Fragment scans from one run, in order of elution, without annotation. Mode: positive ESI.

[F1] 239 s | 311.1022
[151.0392:90],
[165.0959:15],
[182.0876:56],
[184.0759:45],
[218.1505:67],
[221.1183:62],
[229.0751:39],
[234.0730:48],
[239.1755:57],
[267.1161:100],
[267.1438:66],
[268.1194:88],
[275.1062:24],
[284.1528:57],
[289.1055:51],
[293.0756:72],
[294.2478:49],
[295.1114:41],
[309.2191:46]

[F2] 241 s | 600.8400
[116.0685:11],
[118.0882:9],
[127.0855:9],
[132.1027:10],
[173.1272:15],
[177.1060:9],
[183.1511:9],
[211.1349:11],
[228.1728:12],
[229.1599:100],
[230.1583:15],
[231.1539:9],
[242.1569:14],
[245.1317:15],
[246.1229:9],
[251.1510:9],
[253.1206:9],
[259.8392:11],
[271.1292:10],
[279.0485:9],
[279.1429:11],
[287.1783:11],
[289.1839:10],
[295.0538:11],
[316.1919:14],
[326.2089:9],
[370.2040:11],
[371.1870:14],
[376.2298:9],
[383.2220:19],
[432.7322:10],
[441.2401:9],
[444.2816:10],
[455.2841:12],
[531.3512:10],
[598.3303:11]

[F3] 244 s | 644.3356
[116.0740:8],
[166.1218:7],
[169.1328:8],
[208.1105:6],
[211.1455:13],
[223.1597:6],
[229.1556:100],
[230.0949:6],
[230.1589:8],
[240.1299:6],
[241.0560:7],
[243.1386:6],
[244.1275:24],
[245.1073:9],
[247.1080:10],
[256.1684:6],
[257.1410:11],
[263.1161:8],
[263.1328:7],
[291.2255:7],
[310.1377:6],
[314.1639:6],
[314.2082:7],
[318.0820:6],
[326.2046:8],
[335.1989:6],
[340.1878:19],
[344.1865:16],
[372.1753:6],
[388.1831:10],
[416.1711:7],
[440.2494:6],
[641.3398:8],
[642.2760:6],
[642.3634:7],
[644.3389:29]

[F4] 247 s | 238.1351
[105.0350:8],
[106.0585:7],
[139.0893:11],
[163.0241:5],
[163.0750:15],
[181.0738:6],
[192.0321:6],
[193.0993:5],
[197.1100:7],
[206.0861:3],
[238.1317:100]

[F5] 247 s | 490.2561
[86.0985:7],
[130.0676:3],
[132.1017:4],
[137.0988:3],
[147.0497:3],
[159.0726:4],
[178.0791:3],
[183.1490:5],
[201.1110:3],
[205.0823:3],
[222.1024:6],
[223.1109:4],
[229.1028:3],
[229.1558:100],
[230.1563:19],
[236.0724:3],
[236.0992:3],
[244.1296:3],
[245.1060:4],
[246.0456:3],
[247.0963:3],
[296.2343:3],
[312.1445:3],
[346.1247:3],
[349.2024:4],
[358.0888:3],
[358.1447:3],
[359.1278:3],
[359.1615:14],
[360.2036:3],
[373.1877:3],
[378.1946:3],
[399.1908:4],
[414.1500:3],
[471.1848:3],
[490.2565:6]

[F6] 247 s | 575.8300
[86.0973:25],
[116.0724:77],
[120.0828:29],
[121.0875:18],
[167.1263:18],
[186.0868:21],
[197.1252:23],
[200.1311:23],
[204.0669:21],
[217.1113:20],
[217.1338:20],
[225.1567:23],
[227.0692:19],
[227.1074:41],
[229.1560:83],
[231.1150:23],
[236.1034:20],
[240.1772:24],
[243.1395:21],
[244.1230:53],
[245.1170:43],
[264.0513:19],
[267.1367:23],
[286.1799:24],
[313.1210:18],
[344.1762:100],
[351.1803:20],
[354.1638:20],
[388.1812:22],
[427.3000:18],
[428.2076:24],
[442.2552:19],
[444.2127:19],
[472.3123:21],
[473.2648:41],
[527.2758:20]

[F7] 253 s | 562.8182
[116.0764:43],
[118.0857:37],
[171.1474:53],
[183.0808:23],
[193.1416:27],
[199.1434:61],
[217.1363:28],
[227.0680:21],
[228.1388:22],
[229.1057:24],
[229.1489:88],
[229.9933:22],
[230.1618:54],
[242.1579:24],
[244.1286:34],
[245.1189:30],
[263.1600:21],
[291.2065:24],
[296.1422:22],
[300.1013:23],
[300.1546:27],
[310.0715:25],
[314.1726:24],
[315.1076:30],
[342.1842:26],
[344.1816:100],
[345.1833:26],
[349.1839:24],
[351.1854:26],
[358.2137:48],
[427.2769:22],
[455.2726:46],
[463.7460:31],
[472.2440:23],
[514.2106:22],
[550.3105:30]

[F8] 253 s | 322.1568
[135.8909:3],
[162.0671:9],
[163.1219:3],
[175.1084:6],
[177.1268:5],
[179.1093:4],
[185.0432:4],
[190.1258:1],
[202.1102:3],
[218.0648:3],
[218.1277:28],
[219.1005:5],
[219.1326:9],
[232.1071:3],
[233.1079:7],
[235.0983:3],
[245.1066:8],
[246.1672:3],
[247.1604:4],
[273.2050:5],
[274.1524:50],
[274.1940:3],
[274.9632:2],
[275.1255:6],
[275.1639:8],
[280.1767:3],
[322.1584:100]

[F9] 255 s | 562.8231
[115.0843:23],
[116.0471:18],
[118.0848:21],
[169.1193:19],
[193.0963:66],
[194.1020:25],
[195.1084:48],
[197.1269:29],
[199.1019:26],
[199.1265:36],
[199.1481:28],
[200.1005:19],
[211.0969:18],
[211.1434:35],
[215.1312:26],
[225.1162:22],
[226.1161:31],
[227.1046:38],
[229.1549:100],
[230.0784:29],
[230.1151:93],
[244.1290:23],
[245.1086:26],
[245.1269:24],
[247.1073:20],
[323.1849:18],
[326.1833:34],
[342.1843:40],
[344.1819:91],
[345.1814:40],
[355.1978:18],
[383.2373:28],
[455.2755:39],
[457.2704:22],
[472.2425:36],
[530.2510:18]

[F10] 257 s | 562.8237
[118.0882:25],
[119.0909:16],
[130.0659:22],
[166.0614:19],
[171.1475:27],
[185.1341:16],
[187.0991:14],
[199.1050:25],
[199.1423:35],
[217.1313:26],
[220.0666:22],
[227.1017:24],
[228.0828:25],
[229.1584:23],
[230.1061:15],
[242.0941:14],
[244.1062:23],
[245.1262:23],
[271.1474:23],
[278.1263:16],
[307.1637:19],
[326.1668:15],
[331.2187:19],
[342.1556:21],
[344.1777:100],
[345.1542:20],
[345.1783:18],
[349.1699:15],
[361.1963:15],
[419.2292:14],
[453.2376:16],
[472.2343:27],
[472.2653:25],
[473.3006:15],
[486.2816:17],
[540.3190:28]

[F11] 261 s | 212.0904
[132.0772:13],
[140.1466:23],
[154.0733:29],
[169.0785:100],
[170.0748:17],
[178.0548:6],
[183.1491:62],
[193.0782:33],
[197.0160:22],
[208.0283:14]

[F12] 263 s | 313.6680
[98.0930:18],
[116.0697:100],
[156.0866:10],
[168.0782:15],
[176.0704:24],
[183.1431:19],
[188.0446:35],
[195.0499:5],
[196.1850:13],
[201.1156:21],
[205.0736:34],
[206.0537:40],
[211.1466:18],
[218.1298:9],
[231.1252:29],
[232.1197:14],
[245.0654:16],
[273.1294:81],
[274.0701:13],
[274.1335:52],
[277.1740:18],
[280.1817:24],
[288.8945:15],
[296.2233:15],
[301.1288:68],
[302.1107:23],
[303.1311:18]

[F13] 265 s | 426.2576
[118.0851:5],
[130.0503:7],
[133.0878:6],
[183.1080:7],
[189.1169:7],
[196.0889:6],
[212.1540:8],
[215.0526:5],
[215.1377:100],
[216.1433:15],
[222.1151:7],
[227.0984:5],
[228.1759:6],
[229.1564:7],
[234.8971:6],
[244.1329:18],
[245.1319:6],
[251.1508:7],
[258.1236:6],
[269.0994:6],
[273.1372:6],
[301.0822:8],
[301.1235:5],
[301.1717:8],
[309.0762:9],
[309.1855:23],
[310.1972:11],
[314.1561:6],
[355.1339:7],
[368.1734:6],
[368.2514:6],
[388.1208:6],
[389.2008:6],
[409.2761:8],
[424.2276:15],
[426.2592:24]

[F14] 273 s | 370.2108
[86.0962:5],
[116.0729:4],
[132.1006:4],
[151.0903:2],
[160.0570:3],
[178.0571:6],
[183.1475:20],
[188.0137:2],
[188.0461:3],
[206.0528:10],
[211.1451:13],
[212.1478:3],
[213.1517:2],
[217.0710:3],
[229.0936:3],
[229.1543:100],
[230.1346:4],
[230.1609:13],
[231.1225:2],
[255.1221:3],
[267.1227:2],
[273.0893:3],
[273.1331:77],
[274.1371:19],
[275.1451:5],
[299.3321:2],
[301.0691:3],
[301.1275:44],
[302.1275:9],
[303.1317:3],
[368.1740:2]

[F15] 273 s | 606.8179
[136.0746:13],
[147.1044:6],
[181.0885:4],
[183.1506:17],
[197.1158:4],
[198.1277:5],
[215.1111:5],
[224.1416:6],
[227.1113:5],
[230.1161:100],
[231.0800:4],
[231.1136:14],
[240.1766:9],
[240.1983:4],
[244.2612:6],
[245.1263:12],
[246.1328:10],
[252.1387:8],
[261.1234:15],
[280.1310:6],
[286.1516:4],
[321.2105:5],
[326.1696:8],
[337.2162:10],
[342.1140:5],
[347.2016:5],
[365.2232:25],
[366.2264:7],
[375.1828:14],
[420.2502:6],
[468.1600:4],
[475.1801:5],
[583.3334:4],
[594.2881:5],
[594.3266:5],
[604.2891:12]

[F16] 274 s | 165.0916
[107.0499:18],
[120.0611:10],
[120.0802:26],
[128.0757:13],
[165.0894:100]

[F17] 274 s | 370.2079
[86.0946:20],
[116.0734:33],
[129.0950:20],
[132.9393:11],
[160.0413:17],
[171.1050:19],
[179.0601:16],
[188.0515:8],
[197.1313:16],
[206.0478:27],
[207.1090:13],
[211.1377:17],
[225.1015:11],
[227.1141:25],
[228.1292:25],
[229.0735:6],
[229.1569:100],
[230.0942:14],
[256.1767:13],
[256.9924:18],
[273.0673:16],
[273.1382:74],
[275.1278:14],
[280.1415:14],
[301.1292:89],
[302.1384:16],
[303.1292:9],
[306.0375:17],
[324.2291:12],
[345.1856:22],
[353.1071:10],
[353.1298:13],
[363.9636:14],
[368.1079:11],
[368.2046:6]

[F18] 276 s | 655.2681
[86.0981:13],
[103.0702:7],
[129.0982:8],
[190.0933:7],
[197.1312:17],
[209.1258:9],
[227.0928:7],
[231.0957:9],
[231.1529:9],
[243.1161:9],
[244.1372:29],
[245.1127:14],
[246.1332:8],
[264.1421:7],
[300.1976:10],
[329.1477:8],
[373.2118:13],
[381.2890:7],
[383.2166:7],
[409.2844:7],
[434.2628:10],
[440.2538:15],
[442.1954:7],
[478.2273:9],
[486.2278:9],
[523.2081:9],
[523.2466:7],
[553.2839:7],
[583.3010:8],
[596.2713:13],
[597.1443:7],
[598.2695:9],
[652.4045:44],
[653.3598:16],
[653.4031:35],
[655.2745:100]

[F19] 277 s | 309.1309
[103.0543:3],
[104.0542:10],
[154.0603:6],
[182.0816:6],
[183.1452:4],
[184.0979:3],
[231.0667:5],
[260.1163:4],
[262.1251:4],
[280.1215:4],
[283.1130:5],
[287.9658:2],
[291.2090:8],
[292.1923:3],
[295.1847:4],
[307.0407:4],
[309.1327:100]

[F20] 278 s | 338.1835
[116.0684:7],
[131.0657:5],
[151.0392:7],
[156.0803:2],
[162.1006:4],
[168.0519:8],
[172.0971:5],
[182.0918:3],
[191.1037:11],
[194.1494:10],
[197.0404:5],
[209.1039:6],
[218.0921:14],
[218.1259:6],
[227.1175:5],
[232.0988:5],
[236.0666:10],
[237.1358:5],
[244.1368:6],
[247.1086:8],
[247.1403:4],
[248.1348:6],
[263.8769:3],
[276.0453:9],
[293.1798:4],
[304.3000:2],
[309.1445:10],
[310.2019:14],
[313.1184:6],
[321.1725:6],
[331.2318:3],
[332.8806:2],
[336.2356:6],
[338.1870:100]

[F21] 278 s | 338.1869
[115.9632:10],
[143.1214:7],
[169.1189:5],
[171.1069:17],
[194.1246:8],
[205.0628:10],
[216.1468:13],
[218.0728:14],
[221.0985:11],
[244.1223:9],
[244.1791:9],
[247.1321:34],
[253.0779:11],
[257.0695:12],
[261.0654:6],
[262.2028:9],
[267.1927:7],
[278.1319:3],
[318.9897:8],
[321.1616:15],
[332.1127:7],
[338.1865:100]

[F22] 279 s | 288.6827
[107.0819:7],
[110.0562:8],
[110.0717:39],
[116.0696:100],
[171.1124:10],
[174.1329:7],
[178.1376:23],
[206.1252:7],
[211.1416:14],
[234.1319:9],
[237.1177:7],
[246.1003:8],
[247.1278:14],
[248.1451:8],
[251.1286:23],
[251.1537:48],
[252.1049:11],
[252.1529:7],
[271.9465:3],
[284.9346:6]

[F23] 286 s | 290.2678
[80.9478:8],
[110.0829:12],
[116.0741:33],
[140.9872:5],
[144.1071:16],
[169.2099:4],
[172.1003:3],
[183.1249:4],
[191.0586:10],
[194.0047:12],
[202.0830:10],
[223.1594:16],
[229.1580:4],
[232.9170:12],
[241.9882:9],
[242.2418:6],
[244.1598:11],
[246.0828:9],
[251.1466:10],
[254.2497:12],
[269.0517:8],
[272.2787:19],
[273.2034:16],
[275.2026:5],
[288.1422:11],
[290.2659:100]

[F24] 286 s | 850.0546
[197.1233:7],
[208.1197:8],
[229.1567:8],
[230.0904:6],
[230.1046:7],
[250.1264:7],
[259.1411:8],
[287.9765:6],
[289.0971:6],
[297.9358:5],
[298.8143:6],
[299.9297:7],
[314.1405:6],
[319.9510:12],
[341.1754:13],
[342.9526:11],
[346.1184:9],
[347.2357:6],
[396.2105:7],
[402.1855:7],
[417.8538:9],
[428.1162:7],
[474.9525:7],
[485.0070:5],
[521.1372:7],
[523.9568:7],
[551.2677:6],
[675.9939:8],
[691.3622:6],
[807.8821:6],
[808.0038:100],
[808.9814:21],
[809.0127:21],
[836.4391:6],
[847.3651:7],
[850.0532:34]

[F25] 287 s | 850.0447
[120.0813:17],
[237.9378:10],
[245.1227:8],
[245.9388:10],
[258.1129:9],
[299.9354:22],
[319.9255:10],
[320.1424:7],
[326.2017:7],
[337.9442:7],
[338.7643:8],
[345.1858:8],
[351.2220:7],
[381.9398:7],
[383.2273:10],
[387.2022:8],
[448.2217:10],
[457.9895:7],
[469.9608:9],
[517.1655:9],
[543.9672:9],
[563.9552:7],
[628.3917:8],
[635.9096:9],
[655.9477:12],
[675.9861:13],
[676.8832:7],
[712.6031:8],
[739.9268:7],
[807.8221:8],
[807.9940:100],
[808.9889:16],
[809.0226:14],
[810.0327:17],
[831.4144:9],
[850.0424:49]

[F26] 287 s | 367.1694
[117.0925:18],
[175.1303:11],
[175.1523:13],
[176.0693:20],
[197.1361:12],
[198.0443:5],
[201.0891:17],
[207.1180:17],
[235.0876:15],
[235.1084:10],
[241.1714:16],
[255.9711:6],
[263.1725:20],
[291.0877:8],
[317.0979:11],
[318.9587:16],
[321.0881:7],
[329.1991:14],
[365.1704:17],
[367.1730:100]

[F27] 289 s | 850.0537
[153.0065:12],
[154.9986:9],
[208.1001:9],
[223.9592:6],
[241.0290:11],
[242.1423:8],
[246.9164:7],
[254.1963:9],
[285.1833:7],
[320.8735:7],
[361.9400:7],
[383.2401:8],
[395.1508:7],
[402.1585:9],
[403.9544:10],
[433.9544:8],
[440.2989:7],
[456.2313:7],
[518.2313:7],
[519.1802:6],
[531.2031:7],
[563.9538:6],
[586.9389:8],
[645.2222:6],
[655.6215:6],
[655.9537:9],
[675.9515:8],
[682.2974:11],
[687.3308:9],
[807.8689:9],
[807.9105:11],
[807.9977:100],
[809.0007:46],
[825.0395:7],
[847.9448:13],
[850.0464:48]

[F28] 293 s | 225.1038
[91.0453:8],
[147.0890:16],
[151.0902:18],
[182.1065:14],
[183.0388:23],
[200.9445:15],
[206.0847:10],
[207.0874:25],
[225.1044:100]

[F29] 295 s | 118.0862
[118.0233:19],
[118.0501:18],
[118.0870:100]

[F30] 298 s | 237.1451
[165.0571:13],
[237.1452:100]

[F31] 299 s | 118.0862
[100.0986:11],
[118.0864:100]

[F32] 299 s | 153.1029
[123.0913:100],
[130.0107:60],
[135.0955:53]

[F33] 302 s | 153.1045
[123.0955:13],
[153.1025:100]

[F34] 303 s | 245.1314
[84.0378:17],
[97.9892:4],
[120.0833:20],
[129.0963:12],
[167.1426:17],
[211.1353:9],
[217.1239:7],
[219.0136:14],
[221.0436:19],
[239.0475:11],
[245.1316:100]

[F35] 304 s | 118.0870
[91.0325:18],
[118.0872:100]

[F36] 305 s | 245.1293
[120.0818:100],
[182.0902:77],
[191.1746:44],
[218.1579:94]

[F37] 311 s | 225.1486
[85.0445:8],
[114.0925:10],
[137.1398:4],
[198.0983:8],
[200.9221:8],
[209.0882:7],
[210.1389:13],
[225.1499:100]

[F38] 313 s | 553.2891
[104.0524:9],
[108.0127:10],
[119.0843:76],
[120.0914:13],
[129.0983:11],
[135.0802:10],
[136.0842:16],
[139.0856:65],
[140.0883:16],
[141.1146:11],
[145.0502:9],
[162.9551:13],
[183.1490:27],
[201.1263:9],
[212.0918:12],
[229.1496:9],
[230.1142:13],
[233.1301:11],
[236.9944:12],
[247.1078:10],
[262.0572:12],
[265.0583:9],
[281.1410:36],
[283.1521:10],
[286.1442:9],
[295.1223:16],
[326.2129:29],
[365.1870:9],
[414.1262:9],
[415.2098:100],
[416.1756:15],
[416.2181:11],
[417.2105:18],
[437.2062:14],
[438.2034:14],
[551.1115:10]

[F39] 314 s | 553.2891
[116.0650:37],
[119.0849:32],
[129.1019:27],
[136.0790:21],
[139.0875:81],
[155.1197:16],
[193.0694:16],
[195.0617:19],
[227.0918:14],
[229.1501:29],
[230.1130:100],
[230.1647:17],
[237.0391:17],
[250.1841:19],
[256.1189:24],
[258.1917:23],
[263.1312:22],
[282.1472:14],
[297.1539:23],
[298.1600:33],
[302.0398:22],
[326.2144:13],
[326.2316:17],
[329.0922:14],
[341.0552:14],
[369.1849:16],
[383.0685:26],
[398.0178:15],
[407.2638:21],
[415.2054:51],
[437.1919:47],
[491.2365:22],
[539.2968:14],
[551.1036:17],
[551.3136:19],
[553.2859:23]

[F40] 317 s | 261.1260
[171.0300:33],
[202.0287:15],
[219.1099:15],
[225.0938:22],
[229.0394:28],
[234.0638:12],
[237.1160:29],
[240.1356:18],
[259.1590:23],
[261.1252:100]

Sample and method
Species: Staphylococcus hominis
Mass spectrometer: maXis
Preparation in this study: Cultures in Tryptic Soy Broth, freeze-thawed to lyse cells, supernatant cleaned with Phree phospholipid removal plate using methanol, dried, resuspended in methanol with internal standard; LC-MS/MS on maXis qTOF.
This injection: setting: healthy human skin isolate; extract: methanol; medium: Tryptic Soy Broth; material: bacterial culture supernatant extract
Study: Staphylococcus healthy skin isolates
Accession: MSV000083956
